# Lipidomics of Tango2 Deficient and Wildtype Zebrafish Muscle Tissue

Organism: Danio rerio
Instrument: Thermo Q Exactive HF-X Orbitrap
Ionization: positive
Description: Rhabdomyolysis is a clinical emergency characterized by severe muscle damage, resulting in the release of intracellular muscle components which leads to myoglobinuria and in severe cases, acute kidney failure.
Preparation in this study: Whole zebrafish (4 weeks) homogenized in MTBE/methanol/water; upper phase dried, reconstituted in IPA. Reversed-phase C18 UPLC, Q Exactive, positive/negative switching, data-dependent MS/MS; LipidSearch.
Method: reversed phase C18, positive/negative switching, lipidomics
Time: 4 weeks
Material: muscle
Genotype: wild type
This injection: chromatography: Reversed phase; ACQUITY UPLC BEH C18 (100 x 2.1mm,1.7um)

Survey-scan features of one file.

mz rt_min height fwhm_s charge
1536.102 9.22 8.1e7 15 1
780.554 9.25 5.8e9 9 1
1560.102 9.25 3.4e8 7 1
764.559 9.25 2.0e8 11 1
802.536 9.25 8.4e7 11 1
1570.125 9.25 4.1e7 7 1
625.519 9.25 4.0e7 8 1
1586.118 9.27 2.8e8 7 1
838.538 9.27 8.7e7 8 1
1612.133 9.27 5.8e7 11 1
806.570 9.29 2.7e9 11 1
886.596 9.31 1.8e8 8 1
828.553 9.31 4.3e7 15 1
1563.120 9.33 1.4e8 13 -
882.601 9.33 1.0e8 11 1
692.523 9.33 9.2e7 7 1
814.539 9.33 7.5e7 9 1
850.596 9.36 1.8e8 7 1
805.556 9.36 3.9e7 13 -
1564.132 9.38 2.2e8 12 1
756.554 9.40 5.1e9 9 1
782.570 9.40 4.7e9 12 1
1538.117 9.40 4.8e8 8 1
1512.102 9.40 2.9e8 8 1
721.586 9.40 8.7e7 8 1
778.537 9.40 6.2e7 11 1
689.559 9.42 4.1e7 9 1
718.538 9.47 1.3e8 13 1
908.617 9.47 1.1e8 8 1
858.601 9.47 1.0e8 12 1
740.559 9.47 4.4e7 9 1
738.507 9.49 1.4e8 7 1
623.504 9.49 9.2e7 9 1
597.488 9.49 8.3e7 7 1
625.519 9.49 4.9e7 7 1
1591.146 9.49 3.9e7 17 -
764.523 9.51 1.6e8 9 1
794.570 9.53 5.9e8 8 1
822.601 9.53 1.5e8 8 1
900.612 9.55 5.7e8 7 1
744.554 9.55 3.3e8 21 1
1600.136 9.58 9.1e7 12 1
1706.176 9.58 4.1e7 7 1
806.570 9.60 9.2e9 12 1
1550.118 9.60 9.5e7 9 1
1612.134 9.62 1.2e9 6 1
790.575 9.62 8.6e8 10 1
1638.149 9.62 7.0e8 8 1
1596.139 9.62 2.2e8 8 1
1588.133 9.62 1.5e8 14 1
1664.165 9.64 1.3e8 8 1
1622.155 9.64 7.3e7 6 1
832.586 9.66 4.4e9 12 1
1576.134 9.66 1.3e8 8 1
828.552 9.66 1.1e8 14 1
812.580 9.68 9.2e7 6 1
1602.146 9.68 8.5e7 13 1
854.567 9.68 6.9e7 6 1
740.523 9.68 6.7e7 9 1
764.559 9.68 5.2e7 6 1
866.570 9.68 4.5e7 6 1
599.504 9.68 4.5e7 9 1
778.575 9.70 1.2e8 8 1
884.617 9.70 4.1e7 8 1
804.592 9.70 3.6e7 8 1
770.570 9.73 1.2e9 9 1
794.570 9.73 9.3e8 8 1
858.602 9.73 8.3e8 8 1
735.602 9.73 7.1e7 8 1
570.548 9.75 3.6e8 6 1
838.596 9.75 2.8e8 6 1
718.539 9.77 1.5e8 8 1
752.523 9.77 3.6e7 8 1
706.539 9.79 1.3e9 6 1
766.575 9.79 5.2e8 8 1
876.612 9.79 2.1e8 6 1
764.523 9.81 7.6e8 9 1
623.504 9.81 4.2e8 9 1
649.520 9.81 2.5e8 9 1
1554.053 9.81 7.4e7 6 1
1528.038 9.81 6.1e7 6 1
902.627 9.81 4.7e7 8 1
790.539 9.83 4.6e8 10 1
1488.102 9.83 4.9e7 6 1
826.596 9.83 4.7e7 14 1
800.580 9.83 3.8e7 13 1
1438.086 9.83 3.7e7 6 1
782.570 9.88 2.7e9 9 1
820.586 9.88 2.4e9 9 1
732.554 9.88 1.6e9 13 1
1514.119 9.88 1.3e8 8 1
1602.151 9.88 1.1e8 6 1
1590.150 9.88 1.1e8 8 1
1552.135 9.88 1.1e8 9 1
1564.135 9.88 9.1e7 8 1
1464.101 9.88 5.1e7 10 1
808.586 9.90 1.8e9 9 1
835.601 9.90 1.9e8 24 1
1540.134 9.90 1.3e8 9 1
1628.165 9.90 7.5e7 6 1
1485.141 9.90 5.7e7 5 1
1616.165 9.90 5.0e7 8 1
1640.166 9.90 4.8e7 8 1
1523.160 9.90 4.2e7 6 1
1511.157 9.90 4.0e7 6 1
703.575 9.92 1.0e9 8 1
722.512 9.92 5.0e7 8 1
1435.124 9.92 4.9e7 6 1
848.615 9.92 4.0e7 9 1
716.559 9.92 3.7e7 9 1
738.647 9.94 7.3e8 6 1
816.554 9.94 4.8e7 6 1
752.523 9.94 4.3e7 8 1
852.612 9.96 4.5e8 6 1
790.575 9.96 1.8e8 6 1
742.575 9.96 8.5e7 6 1
983.876 9.96 6.1e7 13 1
1496.212 9.96 5.3e7 6 1
1461.140 9.96 4.8e7 8 1
1490.118 9.98 1.5e8 6 1
780.552 9.98 6.9e7 14 1
1610.176 9.98 4.3e7 5 1
846.601 10.00 9.3e7 8 1
758.570 10.03 8.3e9 9 1
1516.134 10.03 8.8e8 8 1
1578.151 10.03 1.4e8 9 1
1542.149 10.05 8.0e8 8 1
1604.167 10.05 6.4e7 13 1
784.586 10.07 4.4e9 9 1
1568.164 10.07 2.4e8 8 1
1478.118 10.07 4.3e7 6 1
627.535 10.09 8.6e7 9 1
1550.156 10.09 6.7e7 8 1
1504.135 10.09 5.6e7 6 -
780.592 10.09 3.5e7 19 -
766.539 10.11 1.9e8 8 1
818.606 10.11 1.8e8 6 1
740.523 10.11 1.5e8 6 1
625.519 10.11 1.1e8 8 1
599.504 10.11 9.4e7 6 1
1566.149 10.11 8.9e7 11 1
1576.172 10.11 7.4e7 6 1
792.591 10.13 1.3e9 6 1
796.586 10.13 4.3e8 9 1
902.628 10.13 1.3e8 7 1
860.617 10.13 1.1e8 7 1
577.520 10.13 5.5e7 7 1
1600.172 10.15 5.4e7 6 1
878.628 10.15 4.4e7 7 1
682.563 10.15 4.2e7 7 1
808.586 10.17 3.8e9 9 1
1616.166 10.17 1.2e8 7 1
830.569 10.17 4.4e7 9 1
717.591 10.19 1.4e8 9 1
1592.165 10.19 1.1e8 13 1
1642.182 10.19 5.7e7 6 1
834.601 10.22 1.2e9 10 1
741.591 10.22 2.2e8 7 1
1528.136 10.22 6.4e7 7 1
1554.152 10.22 6.1e7 12 1
1561.196 10.22 4.0e7 6 1
748.528 10.24 3.2e8 7 1
774.544 10.24 1.5e8 9 1
705.591 10.24 1.4e8 7 1
720.554 10.26 1.6e9 7 1
753.614 10.26 1.4e9 9 1
778.539 10.26 2.3e8 7 1
637.520 10.26 1.3e8 7 1
1530.149 10.26 1.0e8 9 1
1504.134 10.26 9.2e7 7 1
716.524 10.26 7.7e7 7 1
575.504 10.26 7.0e7 7 1
1473.162 10.26 5.5e7 5 1
1537.195 10.26 5.4e7 7 1
766.575 10.26 3.7e7 7 1
804.592 10.26 3.6e7 14 1
1440.102 10.26 3.6e7 6 1
513.538 10.28 3.3e8 8 1
271.313 10.28 1.8e8 8 1
742.539 10.28 1.2e8 8 1
752.608 10.28 9.0e7 8 -
601.520 10.28 9.0e7 8 1
1556.166 10.28 7.4e7 9 1
1466.120 10.28 6.4e7 6 1
1499.178 10.28 5.1e7 8 1
495.527 10.28 3.8e7 8 1
746.570 10.30 2.3e9 8 1
1492.136 10.30 8.2e7 6 1
1518.152 10.30 7.7e7 6 1
704.557 10.30 3.7e7 8 1
772.586 10.32 2.2e9 14 1
766.539 10.36 4.5e8 8 1
625.520 10.36 2.8e8 8 1
814.596 10.36 1.7e8 6 1
717.591 10.36 1.1e8 6 -
718.574 10.36 6.2e7 17 1
692.559 10.36 4.1e7 6 1
768.591 10.38 3.4e8 6 1
794.606 10.38 2.2e8 8 1
806.607 10.38 2.1e8 6 -
